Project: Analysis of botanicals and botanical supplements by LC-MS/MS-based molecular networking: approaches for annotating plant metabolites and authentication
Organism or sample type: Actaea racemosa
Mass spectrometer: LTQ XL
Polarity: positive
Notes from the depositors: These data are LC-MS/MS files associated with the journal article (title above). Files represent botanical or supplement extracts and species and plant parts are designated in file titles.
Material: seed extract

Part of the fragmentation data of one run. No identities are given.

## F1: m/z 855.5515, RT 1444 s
mz;Intensity %
533.5936;20
551.5144;42
707.6837;10
749.6426;15
751.5922;7
767.5748;22
793.5642;36
795.5731;5
811.5684;54
837.6058;100

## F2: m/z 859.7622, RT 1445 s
mz;Intensity %
507.4354;10
523.5436;7
595.5847;20
611.5667;8
733.5663;12
771.7006;8
773.6792;100
774.6725;38
799.6754;9
815.5392;15

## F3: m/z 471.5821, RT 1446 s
mz;Intensity %
239.2939;5
247.2050;7
363.3513;5
381.4066;10
399.3489;25
417.4828;8
435.3965;49
453.4250;100

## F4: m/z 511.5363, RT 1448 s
mz;Intensity %
395.3779;100
396.4686;14
481.5823;10
493.5421;20

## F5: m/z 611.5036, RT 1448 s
mz;Intensity %
267.2638;7
479.4626;61
493.4746;20
533.5041;38
535.5641;17
551.4769;100
552.4354;11
553.4978;20
593.6461;15

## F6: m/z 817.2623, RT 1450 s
mz;Intensity %
524.4515;11
551.5153;17
552.5455;18
690.8272;20
729.6710;24
730.5919;100
731.7096;38
744.5610;17
797.9007;10
798.7461;12

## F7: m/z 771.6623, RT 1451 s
mz;Intensity %
475.4111;6
493.4575;16
507.5262;15
607.6223;7
667.5368;50
685.6935;24
686.7289;8
711.6196;100
727.5807;97
753.7117;6

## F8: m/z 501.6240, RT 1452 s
mz;Intensity %
335.3079;8
427.4528;54
483.4639;100

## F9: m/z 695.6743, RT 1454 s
mz;Intensity %
525.1819;5
635.6723;100
636.8388;6
637.8012;32
657.4133;4
676.4286;5
677.7216;22

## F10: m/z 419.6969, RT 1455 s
mz;Intensity %
170.9738;19
287.2953;18
293.2001;88
331.2629;40
345.4014;37
351.1436;22
361.2838;29
391.3411;48
401.4780;100
402.4059;37

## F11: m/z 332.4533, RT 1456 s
mz;Intensity %
118.9362;30
214.1754;9
240.3052;100

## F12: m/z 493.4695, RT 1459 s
mz;Intensity %
374.9471;4
421.4490;14
423.3793;5
433.5290;11
435.4957;5
447.4699;6
461.4689;5
465.5040;100
475.4457;51

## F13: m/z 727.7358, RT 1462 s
mz;Intensity %
331.2551;5
375.3136;9
463.3592;20
479.4705;11
507.5847;5
601.4956;16
602.5992;5
641.5750;100
642.5539;35
655.6236;7

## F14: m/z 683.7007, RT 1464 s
mz;Intensity %
271.2343;7
287.3252;9
331.2876;12
419.4216;29
435.3757;12
557.4948;19
597.5129;100
598.6429;29
611.5973;13
623.5886;6

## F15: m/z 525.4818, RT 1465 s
mz;Intensity %
395.2997;8
439.3731;100
507.5368;46
525.4774;20

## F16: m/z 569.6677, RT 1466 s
mz;Intensity %
287.0465;5
415.3632;12
491.5436;26
509.5045;38
551.5006;100

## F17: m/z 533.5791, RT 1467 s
mz;Intensity %
333.1312;8
393.2165;11
405.0237;14
415.4850;77
473.5275;15
474.2991;9
475.5006;19
489.3393;100
501.4432;9
515.6287;15

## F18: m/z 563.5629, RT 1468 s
mz;Intensity %
463.5334;15
477.4821;12
495.2308;17
503.5336;53
505.7729;22
527.5750;21
531.5995;13
533.7007;13
534.5514;27
545.4839;100

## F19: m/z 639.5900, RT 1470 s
mz;Intensity %
271.3131;9
287.2127;14
375.3231;23
391.3304;12
419.4047;7
513.4727;29
514.4360;7
553.4230;100
554.5089;25
567.4210;11

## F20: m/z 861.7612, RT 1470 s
mz;Intensity %
625.4846;14
665.4737;15
705.5757;11
717.7241;14
735.4965;28
745.6577;12
775.5887;73
797.5882;13
815.7449;100
843.7516;37

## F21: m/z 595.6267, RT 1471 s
mz;Intensity %
243.1068;12
271.2743;10
331.2535;28
347.3918;9
469.2927;30
470.4356;8
509.4690;34
523.6426;19
577.5534;10
595.6262;100

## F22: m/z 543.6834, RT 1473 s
mz;Intensity %
209.1980;7
401.4107;7
467.8849;8
468.5372;10
470.6790;9
505.6583;7
507.2797;9
525.5862;92
526.5256;100
534.6496;8

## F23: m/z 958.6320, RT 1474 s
mz;Intensity %
822.8274;100
869.0834;49
899.7557;57
916.7566;50
929.0431;79
930.0868;61
932.6411;45
939.1166;86
940.0967;46
941.0369;60

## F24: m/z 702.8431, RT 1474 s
mz;Intensity %
361.3487;100
362.2655;70
363.3598;55
431.0669;12
566.7109;37
574.7233;11
576.9113;19
634.7103;35
684.6702;47
685.7018;17

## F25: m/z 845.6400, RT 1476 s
mz;Intensity %
535.4871;27
551.5645;24
718.9081;12
719.6810;28
757.6251;17
759.7355;32
775.6935;26
799.6849;34
801.7698;100
827.8499;42

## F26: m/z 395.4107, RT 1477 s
mz;Intensity %
205.0922;23
258.8802;20
266.9325;18
268.9349;12
326.8951;24
337.2443;13
363.2838;15
377.3538;28
380.2611;100
381.4088;28

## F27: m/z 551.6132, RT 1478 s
mz;Intensity %
199.0847;23
271.1722;24
287.2150;74
298.2916;35
303.2011;21
425.3669;100
465.4594;100
466.4789;28
479.4979;33
491.5416;45

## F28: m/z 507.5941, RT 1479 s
mz;Intensity %
243.1607;23
287.2928;12
381.3078;100
382.3105;18
391.2206;45
421.2773;40
435.3283;23
449.4156;13
489.4339;64
492.5863;22

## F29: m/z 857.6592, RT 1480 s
mz;Intensity %
475.3977;8
535.5862;10
553.7593;5
649.6057;22
709.7161;82
753.6443;74
769.6208;100
797.5737;88
813.6899;96
839.7659;11

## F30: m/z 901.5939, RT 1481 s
mz;Intensity %
729.7097;5
771.5284;55
775.5503;11
815.4055;36
857.5892;100
872.0532;6
883.7088;4
886.8350;4
889.6785;6

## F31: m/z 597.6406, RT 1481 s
mz;Intensity %
325.3723;24
461.4566;44
470.5498;13
471.3250;40
510.7076;42
511.4678;100
512.5797;16
537.5714;12
579.7014;43
580.8879;16

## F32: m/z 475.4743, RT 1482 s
mz;Intensity %
301.0863;4
383.2928;11
387.4479;6
401.4073;13
403.4249;6
407.0346;7
417.4646;12
457.5082;25
469.3027;5
475.4712;100

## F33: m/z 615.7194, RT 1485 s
mz;Intensity %
483.4394;29
495.4062;6
497.4673;11
537.5834;24
553.5060;6
554.4536;14
555.5775;100
556.4833;14
557.6657;7
597.5963;12

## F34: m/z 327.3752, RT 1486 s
mz;Intensity %
206.8418;36
209.0066;100
210.9254;27
228.9164;9
258.8451;81
285.1744;6
309.2817;4

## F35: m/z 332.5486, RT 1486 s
mz;Intensity %
118.9629;28
212.1762;38
214.2715;9
240.2403;100

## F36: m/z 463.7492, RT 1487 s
mz;Intensity %
199.1625;25
215.1449;17
243.1351;8
337.3021;100
338.2783;17
377.3857;23
378.4065;4
391.3820;9
405.4210;4

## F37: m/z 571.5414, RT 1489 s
mz;Intensity %
493.5211;29
511.4912;26
553.4821;100

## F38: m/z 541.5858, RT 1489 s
mz;Intensity %
412.9025;8
467.5331;41
473.1142;10
481.5397;17
483.5466;9
495.5200;9
509.5991;11
512.7289;20
523.4642;100
524.5182;5

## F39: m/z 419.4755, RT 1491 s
mz;Intensity %
154.9202;7
170.9005;10
293.1197;100
294.2062;8
333.2450;13
361.3263;6

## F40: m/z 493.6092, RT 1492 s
mz;Intensity %
395.3592;100
435.6736;4
463.4385;5
464.3648;5
465.5332;31
475.5124;16

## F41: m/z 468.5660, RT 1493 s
mz;Intensity %
342.9500;10
351.0563;8
392.3907;8
400.8565;55
408.3223;12
424.7787;9
431.1692;9
432.4298;100
450.3836;7
451.4861;29

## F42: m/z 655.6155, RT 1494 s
mz;Intensity %
305.2628;27
333.2932;53
389.4167;38
519.5405;100
543.5981;23
557.5934;30
595.6707;47
597.6944;41
626.5795;32
637.7422;26

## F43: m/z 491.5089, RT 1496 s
mz;Intensity %
318.8984;16
365.3413;15
407.4270;16
422.9591;71
433.4664;22
445.4601;16
453.4293;15
455.3449;18
459.1481;13
491.5134;100

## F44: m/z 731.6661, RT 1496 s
mz;Intensity %
323.2654;32
324.3621;5
441.4117;5
459.4429;75
460.4843;13
477.4127;22
595.4771;100
596.5790;26
713.6086;16
731.6736;11

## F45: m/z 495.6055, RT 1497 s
mz;Intensity %
341.3246;22
363.3560;48
396.3993;31
397.4832;81
435.4053;48
437.3660;96
449.3457;22
467.4433;32
476.0209;22
477.4787;100

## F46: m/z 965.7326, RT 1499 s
mz;Intensity %
493.5339;55
494.5349;100
495.5438;43

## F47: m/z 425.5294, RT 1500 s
mz;Intensity %
169.9921;6
232.9457;21
250.9563;13
281.3315;20
337.3409;6
365.4252;73
379.3703;14
380.7887;11
394.9507;16
407.4976;100

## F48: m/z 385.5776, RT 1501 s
mz;Intensity %
275.2793;16
367.3835;100

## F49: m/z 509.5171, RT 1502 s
mz;Intensity %
393.3524;100
423.4290;48
435.9919;53
441.1571;31
441.9868;63
463.4984;77
473.4637;29
479.6656;46
491.6646;100
494.5487;43

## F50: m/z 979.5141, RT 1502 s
mz;Intensity %
493.4885;60
507.5667;48
508.7155;37
861.2711;37
873.7589;35
937.8068;36
950.1055;55
959.7866;73
961.0718;43
964.9717;100

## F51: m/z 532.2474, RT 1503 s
mz;Intensity %
305.3090;24
363.2253;81
363.8550;15
471.4997;75
472.5486;29
473.5702;100
474.6655;40
487.7942;16
513.6544;51
514.5947;17

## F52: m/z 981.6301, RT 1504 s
mz;Intensity %
494.6743;44
578.9548;36
787.8472;49
849.5654;38
867.0778;35
893.3252;37
923.7443;41
952.4519;52
963.7649;60
967.4762;100

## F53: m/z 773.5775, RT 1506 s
mz;Intensity %
365.3455;7
441.4357;6
501.4542;18
519.4854;7
577.5809;7
637.4891;29
713.5493;100
714.6287;11

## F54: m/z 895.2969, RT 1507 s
mz;Intensity %
709.7348;33
826.6972;60
831.1595;36
836.1469;33
850.6777;79
851.4269;46
856.5618;35
866.2905;100
877.3768;60
880.3037;49

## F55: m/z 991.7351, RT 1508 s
mz;Intensity %
519.4712;10
551.4659;8
681.6162;75
713.5637;100
829.6270;22
893.7660;8
952.7190;5

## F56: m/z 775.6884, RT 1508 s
mz;Intensity %
502.4525;4
503.4703;6
579.5708;6
638.5934;6
639.5689;52
689.6360;100
714.7419;9
715.5439;52
716.7313;7
731.5300;5

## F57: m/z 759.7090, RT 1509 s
mz;Intensity %
365.3651;5
501.4674;12
519.4339;8
563.3724;8
623.5283;23
624.5998;5
637.6010;5
699.5389;100
700.5715;35
741.6894;5

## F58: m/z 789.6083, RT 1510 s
mz;Intensity %
673.5146;43
717.3369;43
729.5804;100
730.6932;37
731.4743;91
745.4819;45
749.8929;52
765.8938;54
771.7380;40
774.4010;47

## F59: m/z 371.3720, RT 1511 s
mz;Intensity %
217.0755;20
231.0878;25
235.0731;39
254.9050;79
259.1676;100
283.8854;34
302.8109;12
317.1315;12
329.2766;13
353.3172;77

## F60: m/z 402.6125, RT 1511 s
mz;Intensity %
216.9751;29
219.1042;14
264.3209;8
266.9095;29
331.2054;13
334.9268;100
343.1580;11
361.3869;11
367.8144;19
384.2865;10

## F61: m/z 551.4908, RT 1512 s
mz;Intensity %
199.1106;11
287.2134;15
425.3719;52
426.3753;11
465.3335;77
466.4111;11
491.5378;27
493.5704;100
509.6964;19
533.5142;40

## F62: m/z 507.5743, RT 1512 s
mz;Intensity %
243.0943;30
381.1967;100
382.3972;26
391.0688;11
421.4067;79
422.4620;17
435.3570;12
439.1833;17
449.2161;10
489.4885;81

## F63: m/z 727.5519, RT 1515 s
mz;Intensity %
405.3857;5
435.3848;6
463.4730;14
601.5999;8
641.5775;60
642.6274;15
655.6096;11
667.5931;100
668.7547;7
709.6155;6

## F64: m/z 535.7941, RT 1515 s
mz;Intensity %
461.6610;30
467.0578;43
475.5677;100
477.3934;42
489.1332;30
495.5859;26
499.6592;48
503.5630;51
508.4953;29
517.5206;31

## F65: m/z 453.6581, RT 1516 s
mz;Intensity %
139.1204;19
171.1504;18
175.0596;16
189.0755;36
201.0684;100
247.1492;18
367.4286;19
395.6611;30
417.3939;54
435.3495;16

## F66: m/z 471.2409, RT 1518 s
mz;Intensity %
212.9456;16
297.0254;15
342.9859;24
397.6694;30
403.0658;100
405.8582;16
425.4275;17
435.4224;25
442.5432;26
453.3847;69

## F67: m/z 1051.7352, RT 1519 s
mz;Intensity %
549.3186;32
889.9611;33
906.0031;60
966.1323;26
968.0675;100
993.5317;45
1000.2894;38
1022.3916;32
1032.8667;79
1039.4667;75

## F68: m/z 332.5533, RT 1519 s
mz;Intensity %
116.8798;11
118.9095;76
212.2496;100
217.0382;5

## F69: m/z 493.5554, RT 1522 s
mz;Intensity %
297.2670;19
365.3884;79
380.6895;10
421.4264;15
425.4783;100
435.5267;11
436.4739;71
457.4725;9
465.5569;16
475.7574;22

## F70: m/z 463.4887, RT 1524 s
mz;Intensity %
199.1279;13
215.0973;13
243.1356;10
337.2999;100
338.3989;8
363.4330;6
377.3509;43
391.2626;6

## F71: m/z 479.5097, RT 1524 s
mz;Intensity %
205.0726;4
317.2474;14
318.2678;18
319.3770;8
367.1577;100

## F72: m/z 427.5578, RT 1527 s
mz;Intensity %
301.2772;66
315.2073;43
341.3102;21
359.2931;47
366.8401;21
381.3159;45
383.4707;48
385.3391;26
391.3151;59
409.3490;100

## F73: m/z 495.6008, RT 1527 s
mz;Intensity %
305.3593;19
341.2786;53
383.2313;20
423.4688;29
437.3145;100
438.4222;26
449.7472;22
451.5287;38
459.4554;48
463.4077;20

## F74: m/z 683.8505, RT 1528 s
mz;Intensity %
317.2626;9
333.3319;78
373.4147;11
389.3302;64
595.6539;13
597.5612;100
598.5755;24
613.4842;18
623.6254;11
665.7258;8

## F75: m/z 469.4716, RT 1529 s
mz;Intensity %
158.9606;5
295.3178;14
313.3915;8
343.2759;6
353.2827;7
400.8512;6
409.4739;11
427.4505;11
433.4364;33
451.4258;100

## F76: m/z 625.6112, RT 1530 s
mz;Intensity %
367.3615;25
443.4345;9
489.3669;4
503.4156;100
504.5435;10
565.4265;18
607.7141;7

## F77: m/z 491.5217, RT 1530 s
mz;Intensity %
363.2787;26
375.0797;19
377.6974;33
403.4535;33
417.0132;59
429.3914;22
433.5325;100
434.4594;46
447.4796;33
453.4359;27

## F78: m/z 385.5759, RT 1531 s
mz;Intensity %
149.0535;6
163.0875;21
209.0402;6
217.1778;43
256.9070;18
258.8881;27
267.0920;9
293.3319;100
317.2067;26
327.2021;7

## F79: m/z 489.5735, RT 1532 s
mz;Intensity %
397.4295;44
398.3836;10
415.4203;100
416.3962;19
471.3790;40
472.5253;5

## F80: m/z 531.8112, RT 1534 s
mz;Intensity %
369.4376;14
379.3403;11
443.3530;13
471.5016;17
472.5082;20
474.7119;19
487.5279;16
495.6746;16
499.4861;23
513.5627;100

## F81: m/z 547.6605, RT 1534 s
mz;Intensity %
385.4207;6
479.0302;4
487.5453;7
489.4671;100
503.4703;4
511.4268;5
529.4716;29
530.5755;6

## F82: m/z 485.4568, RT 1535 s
mz;Intensity %
287.1198;16
349.2937;86
399.4237;23
417.0994;32
425.3240;92
427.5200;38
441.3007;22
443.9799;79
453.5014;14
467.5716;100

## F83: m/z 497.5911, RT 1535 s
mz;Intensity %
345.3176;12
371.4199;17
384.3253;18
385.2766;46
437.3772;18
439.4525;17
461.5313;18
465.4266;17
468.7443;13
479.5390;100

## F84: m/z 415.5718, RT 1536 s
mz;Intensity %
211.8701;13
243.1830;20
329.3031;37
343.3905;13
348.1772;11
357.4050;100
372.3909;11
379.6958;15
383.3865;17
387.1744;13

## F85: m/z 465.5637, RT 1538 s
mz;Intensity %
339.2983;51
361.2600;52
375.3393;30
379.2742;36
397.0104;39
405.2611;60
407.4664;70
418.9402;54
433.3794;35
447.5202;100

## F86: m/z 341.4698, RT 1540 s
mz;Intensity %
173.1681;15
207.0091;20
223.0316;48
225.0813;100
238.2063;16
256.9559;23
298.1751;22
310.3583;33
313.3057;16
323.3040;23

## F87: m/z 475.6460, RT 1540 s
mz;Intensity %
361.3875;10
371.3912;14
387.6771;14
394.3239;14
407.1364;10
417.5092;100
418.4699;12
435.8575;14
446.5458;12
457.5224;88

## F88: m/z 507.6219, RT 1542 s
mz;Intensity %
243.1748;33
381.3430;100
382.3585;29
391.4610;27
419.3643;16
421.3398;71
422.4572;21
435.5228;15
489.5698;24
492.4630;46

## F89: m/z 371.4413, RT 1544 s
mz;Intensity %
231.1467;48
283.2913;30
291.2876;19
303.2493;25
313.3307;27
324.8860;34
353.4368;100
355.1219;19
356.3148;24
362.4182;59

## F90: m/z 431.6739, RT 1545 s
mz;Intensity %
174.1410;81
315.2036;46
343.2726;29
360.7054;30
363.1131;67
373.2415;100
375.3983;52
385.4100;32
387.4471;40
413.3619;67

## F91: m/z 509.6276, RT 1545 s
mz;Intensity %
393.4008;12
441.3027;10
491.5062;100
492.5209;16

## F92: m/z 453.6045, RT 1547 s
mz;Intensity %
295.1993;49
327.2144;66
339.4135;52
353.3893;100
365.2044;40
381.8753;45
385.2740;38
393.3578;49
417.3744;61
418.4615;43

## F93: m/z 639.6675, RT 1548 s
mz;Intensity %
345.2786;26
373.4271;29
375.4167;25
445.3721;11
513.4498;28
553.5788;100
554.5396;18
568.9928;20
569.7131;21
621.6186;16

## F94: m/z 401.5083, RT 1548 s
mz;Intensity %
199.2525;19
217.0379;18
289.1440;48
301.3137;15
313.2771;21
333.1861;25
341.3927;36
343.3225;32
355.4355;46
383.2677;100

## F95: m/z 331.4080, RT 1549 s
mz;Intensity %
165.0901;23
203.0972;21
205.0623;47
221.8185;41
261.3282;24
268.2836;35
271.0485;91
285.1123;100
293.0514;94
313.3009;60

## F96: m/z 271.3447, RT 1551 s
mz;Intensity %
132.9153;39
147.0272;36
161.0715;44
163.0027;74
175.1007;50
177.1522;36
187.1898;36
189.0495;34
201.2247;86
215.2034;100

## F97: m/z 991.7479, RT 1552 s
mz;Intensity %
681.6787;52
713.6562;17
823.6393;14
824.8286;38
829.8413;9
853.7753;12
863.8379;17
864.6981;33
881.8164;10
973.8601;100

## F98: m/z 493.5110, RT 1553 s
mz;Intensity %
335.3419;17
363.4374;18
381.6518;16
393.4691;38
402.3905;24
431.4503;11
433.4077;18
449.4919;23
475.4013;100
493.5140;17

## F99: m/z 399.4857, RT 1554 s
mz;Intensity %
148.9395;22
150.0205;16
240.1829;8
269.1597;6
287.1249;100
288.2689;11
297.1886;10
315.2866;6
370.3941;6
381.3577;6

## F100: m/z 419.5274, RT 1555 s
mz;Intensity %
170.9257;10
191.1996;5
293.2964;100
294.2476;9
331.3907;10
333.1653;8
359.2661;14
360.6557;10
362.3098;8
401.4596;38
